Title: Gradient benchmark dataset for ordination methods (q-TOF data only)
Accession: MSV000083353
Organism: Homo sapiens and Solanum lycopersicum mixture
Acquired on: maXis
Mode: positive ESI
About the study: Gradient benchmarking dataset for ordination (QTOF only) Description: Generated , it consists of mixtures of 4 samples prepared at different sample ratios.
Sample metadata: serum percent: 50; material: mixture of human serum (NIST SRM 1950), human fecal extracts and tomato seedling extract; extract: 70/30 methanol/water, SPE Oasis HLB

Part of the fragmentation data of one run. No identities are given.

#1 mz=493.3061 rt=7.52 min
BEGIN PEAKS
[97.9634:5]
[116.0702:9]
[124.9984:6]
[139.1178:6]
[147.1183:9]
[149.0918:7]
[149.1348:6]
[155.0129:45]
[156.0147:6]
[156.0506:14]
[165.1010:10]
[184.0382:6]
[184.0742:100]
[189.0886:5]
[194.1547:5]
[195.0004:8]
[202.0540:17]
[219.0859:12]
[247.2379:8]
[327.2828:6]
[339.2315:5]
[339.2920:40]
[340.2984:7]
[357.2856:5]
[439.2173:6]
[447.2454:9]
[451.2852:5]
[475.2095:5]
END PEAKS

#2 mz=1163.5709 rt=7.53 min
BEGIN PEAKS
[104.1090:8]
[155.0696:12]
[593.2585:100]
[594.2636:36]
[595.2593:8]
END PEAKS

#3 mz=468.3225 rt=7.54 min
BEGIN PEAKS
[98.9842:16]
[109.1025:5]
[155.0116:45]
[173.0246:7]
[296.2955:30]
[327.2904:100]
[328.2932:21]
END PEAKS

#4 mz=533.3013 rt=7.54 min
BEGIN PEAKS
[104.1066:15]
[129.1066:5]
[135.1187:5]
[176.9925:55]
[184.0743:10]
[195.0031:100]
[222.0069:7]
[269.0408:12]
[339.2319:5]
[339.2878:42]
[340.2931:12]
[441.2372:14]
[442.2377:5]
[459.2438:15]
[515.2751:6]
[531.3378:7]
END PEAKS

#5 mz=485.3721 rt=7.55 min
BEGIN PEAKS
[95.0834:29]
[110.0631:64]
[160.1214:30]
[173.1380:29]
[184.0767:100]
[187.0372:87]
[189.1654:32]
[191.1465:36]
[200.1537:30]
[211.1506:39]
[259.1679:35]
[321.2722:60]
[339.2737:34]
[345.1404:28]
[355.2266:29]
[482.3666:28]
[483.3609:40]
END PEAKS

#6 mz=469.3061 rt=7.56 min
BEGIN PEAKS
[98.9846:42]
[155.0115:100]
[173.0206:5]
[229.0487:4]
[327.2899:13]
[328.2944:5]
END PEAKS

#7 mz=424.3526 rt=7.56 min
BEGIN PEAKS
[81.0724:16]
[85.0289:100]
[86.0354:23]
[91.0536:17]
[95.0841:20]
[107.0418:18]
[107.0852:30]
[123.0790:15]
[123.1175:35]
[143.0886:19]
[144.1026:72]
[149.0958:26]
[151.0813:24]
[157.0534:18]
[159.1167:17]
[161.1402:31]
[162.1149:19]
[163.1471:17]
[165.0957:20]
[172.9608:15]
[185.1606:14]
[189.1270:16]
[210.0941:14]
[263.2403:16]
[365.2632:20]
END PEAKS

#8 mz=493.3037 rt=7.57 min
BEGIN PEAKS
[95.0858:6]
[98.9851:18]
[104.1053:15]
[116.0730:22]
[117.0722:6]
[119.0880:10]
[135.1118:5]
[149.1335:12]
[151.1532:5]
[155.0110:10]
[156.0475:20]
[165.0927:9]
[172.1170:5]
[176.9913:16]
[179.0765:5]
[184.0752:100]
[195.0044:29]
[202.0527:20]
[209.0250:6]
[219.0798:15]
[220.0846:7]
[251.0314:32]
[252.0354:7]
[260.9496:5]
[265.2583:10]
[307.2008:8]
[339.2892:30]
[340.2928:6]
[399.2295:7]
[478.3268:5]
[491.2698:26]
[491.3441:6]
[493.3008:7]
END PEAKS

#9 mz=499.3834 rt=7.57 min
BEGIN PEAKS
[104.1095:7]
[120.9664:5]
[124.9965:5]
[174.1435:6]
[184.0754:100]
[185.0743:6]
[212.1247:5]
[240.0974:5]
[327.0959:5]
[327.2884:8]
[335.2635:15]
[347.2530:8]
[469.3651:11]
[496.3313:6]
[497.3186:6]
[497.3576:16]
END PEAKS

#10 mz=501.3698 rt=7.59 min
BEGIN PEAKS
[137.0886:8]
[165.0762:13]
[173.1390:9]
[184.0715:10]
[191.1003:8]
[317.2532:9]
[318.2470:10]
[327.2749:8]
[347.2554:18]
[498.3451:9]
[499.3720:100]
END PEAKS

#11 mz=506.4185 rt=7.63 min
BEGIN PEAKS
[104.1078:100]
[105.1126:5]
[132.1028:31]
[184.0748:6]
END PEAKS

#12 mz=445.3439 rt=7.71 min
BEGIN PEAKS
[133.0988:7]
[148.1161:4]
[149.0983:7]
[151.0749:100]
[152.0788:5]
[173.0896:4]
[173.1302:4]
[177.0938:12]
[189.1311:7]
[191.1067:39]
[192.1055:5]
[205.1225:11]
[215.1131:5]
END PEAKS
